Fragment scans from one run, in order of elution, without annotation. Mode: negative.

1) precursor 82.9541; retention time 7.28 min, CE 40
68.0021  4, 82.9542  100

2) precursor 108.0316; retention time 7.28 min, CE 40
55.9381  13, 66.0097  86
108.0313  100

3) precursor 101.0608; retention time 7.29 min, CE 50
100.9259  24, 100.9325  24
100.9461  97, 101.0609  100

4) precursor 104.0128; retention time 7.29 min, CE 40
60.9023  5, 83.5969  5
85.2297  6, 104.0129  100

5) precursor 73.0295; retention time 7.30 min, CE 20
52.5926  100

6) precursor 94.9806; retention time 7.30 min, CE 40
76.9701  100, 94.9807  90

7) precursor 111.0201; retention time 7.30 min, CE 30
51.9838  13, 68.0254  17
111.0204  100

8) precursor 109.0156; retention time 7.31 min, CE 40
57.2957  4, 66.0098  8
73.6513  5, 109.0156  100

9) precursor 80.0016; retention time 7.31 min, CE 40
65.9937  2, 80.0017  100

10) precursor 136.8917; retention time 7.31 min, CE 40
51.2626  50, 80.0389  45
87.9052  43, 99.7536  52
100.9262  100

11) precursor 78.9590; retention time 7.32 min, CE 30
52.4496  2, 55.7836  2
65.1693  2, 67.8692  2
78.9591  100

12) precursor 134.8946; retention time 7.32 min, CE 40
66.0097  2, 93.0208  1
99.9258  5, 108.0318  1
134.8947  100

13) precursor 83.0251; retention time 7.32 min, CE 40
68.0017  9, 83.0251  100

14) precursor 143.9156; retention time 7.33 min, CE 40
61.9884  60, 90.0098  6
99.9258  100, 117.0213  14
143.9166  14

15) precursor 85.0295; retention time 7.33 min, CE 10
84.9513  36, 84.9907  60
85.0044  100, 85.0299  19

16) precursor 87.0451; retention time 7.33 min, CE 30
64.0350  28, 87.0454  100

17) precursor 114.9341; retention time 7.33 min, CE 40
84.9386  1, 97.9313  22
99.9259  1, 114.9341  100

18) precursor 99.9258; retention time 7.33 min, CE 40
51.0276  1, 56.0864  2
59.0642  2, 66.9003  2
77.9918  1, 84.8940  1
99.9258  100

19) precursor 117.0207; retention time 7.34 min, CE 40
99.9258  100, 117.0207  7

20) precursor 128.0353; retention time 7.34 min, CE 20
52.7618  3, 71.5089  3
86.7824  3, 125.8926  3
128.0355  100

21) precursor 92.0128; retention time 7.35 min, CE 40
59.9344  22, 65.0148  59
66.0100  100

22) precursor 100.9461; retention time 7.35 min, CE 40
51.0282  5, 100.9462  100

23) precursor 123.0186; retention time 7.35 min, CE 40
79.8910  12, 123.0191  100

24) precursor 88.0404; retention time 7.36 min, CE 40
88.0404  100

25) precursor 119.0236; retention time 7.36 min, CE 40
66.0098  63, 76.9700  49
92.0131  16, 93.0210  14
94.9806  11, 99.9260  10
101.9237  100, 101.9306  15

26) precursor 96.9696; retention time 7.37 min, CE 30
58.7058  2, 78.9591  100
96.9697  71

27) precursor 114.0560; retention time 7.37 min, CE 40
86.6708  12, 87.7255  11
97.9313  100, 114.0564  69

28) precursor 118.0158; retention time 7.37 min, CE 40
66.0098  3, 90.0097  11
100.9259  100, 118.0159  34

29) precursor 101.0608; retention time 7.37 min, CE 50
56.8436  5, 73.6289  5
76.8244  5, 101.0609  100

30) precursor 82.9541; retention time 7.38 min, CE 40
68.6669  4, 82.9542  100

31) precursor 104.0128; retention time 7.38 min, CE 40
52.8514  5, 104.0128  100

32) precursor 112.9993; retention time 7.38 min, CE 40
68.9958  100, 112.9995  49

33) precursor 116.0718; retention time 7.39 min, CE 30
99.9259  100, 116.0720  29

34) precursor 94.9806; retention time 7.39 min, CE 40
76.9702  100, 94.9808  80

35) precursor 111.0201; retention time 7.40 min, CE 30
68.0254  24, 111.0203  100

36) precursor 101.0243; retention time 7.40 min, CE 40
59.0142  77, 101.0246  100

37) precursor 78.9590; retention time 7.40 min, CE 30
54.3421  2, 55.1932  3
78.9591  100

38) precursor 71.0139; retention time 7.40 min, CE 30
65.7011  39, 71.0142  100

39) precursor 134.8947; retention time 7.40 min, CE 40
66.0098  2, 93.0207  1
99.9259  4, 108.0317  1
134.8948  100

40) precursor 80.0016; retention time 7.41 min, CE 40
68.8650  2, 71.4512  2
80.0016  100

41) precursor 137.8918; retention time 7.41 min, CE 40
76.2727  3, 100.9261  4
101.1605  2, 103.4271  2
137.8918  100

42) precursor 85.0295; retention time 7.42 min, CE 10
84.9510  27, 84.9909  49
85.0044  100, 85.0298  15

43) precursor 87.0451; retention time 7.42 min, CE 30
66.8952  22, 76.0860  18
87.0451  100

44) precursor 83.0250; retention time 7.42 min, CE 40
72.9611  6, 83.0252  100

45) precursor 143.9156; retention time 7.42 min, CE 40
61.9884  78, 90.0099  9
99.9259  100, 117.0209  17
143.9162  11

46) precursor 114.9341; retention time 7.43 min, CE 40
84.9385  1, 97.9314  21
99.9257  1, 114.9342  100

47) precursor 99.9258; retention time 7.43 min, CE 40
99.9258  100

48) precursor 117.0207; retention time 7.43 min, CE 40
99.9259  100, 117.0205  9

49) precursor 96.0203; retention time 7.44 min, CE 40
78.9593  5, 96.0205  100

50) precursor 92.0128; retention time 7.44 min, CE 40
65.0147  57, 66.0099  100

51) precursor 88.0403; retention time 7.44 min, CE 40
88.0404  100

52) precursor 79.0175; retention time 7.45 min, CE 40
51.7222  12, 54.5469  11
56.6127  14, 70.2036  12
79.0176  100

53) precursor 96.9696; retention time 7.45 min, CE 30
54.0398  2, 78.9591  100
96.9695  63

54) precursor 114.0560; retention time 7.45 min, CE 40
52.9066  12, 55.1302  11
58.1630  12, 63.5351  11
97.9314  100, 98.2861  12
101.6076  13, 114.0560  87

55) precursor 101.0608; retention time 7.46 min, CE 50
52.9693  5, 101.0609  100

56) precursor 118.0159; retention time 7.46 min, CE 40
66.0100  3, 90.0097  8
100.9260  100, 118.0159  33

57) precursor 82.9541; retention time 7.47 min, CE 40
52.6807  4, 68.0021  4
71.6560  4, 82.9543  100

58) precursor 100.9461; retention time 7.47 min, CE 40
68.0430  5, 100.9461  100

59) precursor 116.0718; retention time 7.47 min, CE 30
99.9258  100, 116.0717  35

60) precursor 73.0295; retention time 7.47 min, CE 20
70.5638  100

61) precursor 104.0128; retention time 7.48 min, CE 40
54.4983  5, 56.7248  5
64.1022  5, 64.1774  5
70.4711  5, 70.7256  4
104.0129  100

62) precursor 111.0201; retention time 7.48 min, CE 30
111.0002  20, 111.0115  25
111.0204  100, 111.0312  47

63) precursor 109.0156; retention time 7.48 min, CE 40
66.0099  11, 77.1312  4
109.0156  100

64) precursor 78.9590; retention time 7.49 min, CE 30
71.3693  2, 78.9591  100

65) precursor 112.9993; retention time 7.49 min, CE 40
68.9958  100, 73.9344  7
112.9998  42

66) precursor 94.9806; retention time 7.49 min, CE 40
53.0550  7, 68.0139  9
76.9701  100, 94.9807  78

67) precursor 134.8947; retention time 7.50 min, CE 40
66.0098  2, 93.0206  1
99.9259  4, 108.0317  1
134.8948  100

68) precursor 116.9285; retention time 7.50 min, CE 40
66.0100  3, 74.0251  2
90.0099  9, 99.9262  1
100.9261  100, 116.9289  2

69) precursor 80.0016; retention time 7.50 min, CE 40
50.2531  2, 54.3711  2
80.0016  100

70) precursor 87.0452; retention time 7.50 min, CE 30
50.9797  25, 87.0453  100

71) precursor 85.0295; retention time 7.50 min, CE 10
84.9512  18, 84.9907  100
85.0043  93, 85.0298  11

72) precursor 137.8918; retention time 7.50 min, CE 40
66.0096  3, 85.9144  3
100.9260  5, 137.8919  100

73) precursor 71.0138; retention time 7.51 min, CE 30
54.9767  46, 71.0141  100

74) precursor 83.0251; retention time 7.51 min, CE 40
56.7397  6, 83.0252  100

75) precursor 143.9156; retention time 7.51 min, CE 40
61.9884  100, 90.0100  6
99.9260  97, 117.0211  15
143.9164  14

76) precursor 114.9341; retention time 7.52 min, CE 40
71.0138  1, 84.9387  1
97.9314  22, 99.9257  1
114.9342  100

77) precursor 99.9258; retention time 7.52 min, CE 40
53.7052  2, 82.1508  2
82.3291  2, 86.2970  2
99.9259  100

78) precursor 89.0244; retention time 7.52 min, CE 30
59.0138  4, 78.8009  3
89.0244  100

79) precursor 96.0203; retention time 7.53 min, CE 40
50.1813  2, 51.8793  2
53.8441  2, 78.9590  5
96.0204  100

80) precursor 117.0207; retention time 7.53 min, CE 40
99.9258  100, 117.0205  9

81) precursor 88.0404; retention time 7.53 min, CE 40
56.6034  9, 84.4749  10
88.0405  100

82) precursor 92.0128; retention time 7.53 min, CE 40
58.7462  20, 65.0147  73
66.0098  100

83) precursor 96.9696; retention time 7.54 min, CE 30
71.9319  2, 74.0162  2
78.9591  100, 96.9697  76

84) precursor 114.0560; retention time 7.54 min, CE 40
97.9313  100, 114.0560  98

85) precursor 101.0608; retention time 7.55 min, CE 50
78.9038  5, 101.0608  100

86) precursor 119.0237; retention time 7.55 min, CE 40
66.0098  60, 76.9701  56
92.0128  15, 93.0207  9
94.9807  6, 99.9259  7
101.0068  5, 101.9236  100

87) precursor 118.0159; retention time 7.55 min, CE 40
66.0097  3, 90.0098  11
100.9259  100, 118.0159  33

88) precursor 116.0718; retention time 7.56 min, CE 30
99.9259  100, 116.0718  31

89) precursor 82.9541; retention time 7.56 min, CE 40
60.2013  5, 62.0987  5
76.2958  4, 77.4686  4
82.9542  100

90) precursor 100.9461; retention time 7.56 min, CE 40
100.9261  15, 100.9461  57
101.0608  100

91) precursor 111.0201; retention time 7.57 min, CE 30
68.0253  15, 111.0204  100

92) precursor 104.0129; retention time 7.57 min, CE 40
59.0860  6, 61.4519  5
104.0128  100

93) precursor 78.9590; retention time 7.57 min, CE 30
78.9190  25, 78.9591  100
79.0175  5

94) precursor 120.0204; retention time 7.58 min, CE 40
61.9885  8, 66.0099  14
93.0207  100

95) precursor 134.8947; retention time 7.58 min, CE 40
66.0098  3, 93.0207  1
99.9259  4, 108.0317  1
134.8948  100

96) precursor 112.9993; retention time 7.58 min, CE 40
68.9958  100, 88.8605  7
112.9998  38

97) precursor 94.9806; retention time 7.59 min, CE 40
76.9701  100, 94.9807  88

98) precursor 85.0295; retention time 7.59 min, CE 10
77.1045  21, 85.0294  100

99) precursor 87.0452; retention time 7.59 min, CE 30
59.9683  27, 87.0454  100

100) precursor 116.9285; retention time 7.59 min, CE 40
66.0098  4, 74.0248  2
90.0096  12, 100.9259  100

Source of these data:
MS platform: Thermo Orbitrap Exploris 120
Preparation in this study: Cells extracted with cold 80% methanol, sonicated, dried under nitrogen and reconstituted. HILIC ( Atlantis Premier BEH Z-HILIC) on Orbitrap Exploris 120, negative ESI, m/z 70-1050, MS2 HCD.
Sample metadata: run type: pooled QC; material: Colon; chromatography: HILIC; Atlantis Premier BEH Z-HILIC Column (2.1 × 100 mm, 1.7 μm)
Data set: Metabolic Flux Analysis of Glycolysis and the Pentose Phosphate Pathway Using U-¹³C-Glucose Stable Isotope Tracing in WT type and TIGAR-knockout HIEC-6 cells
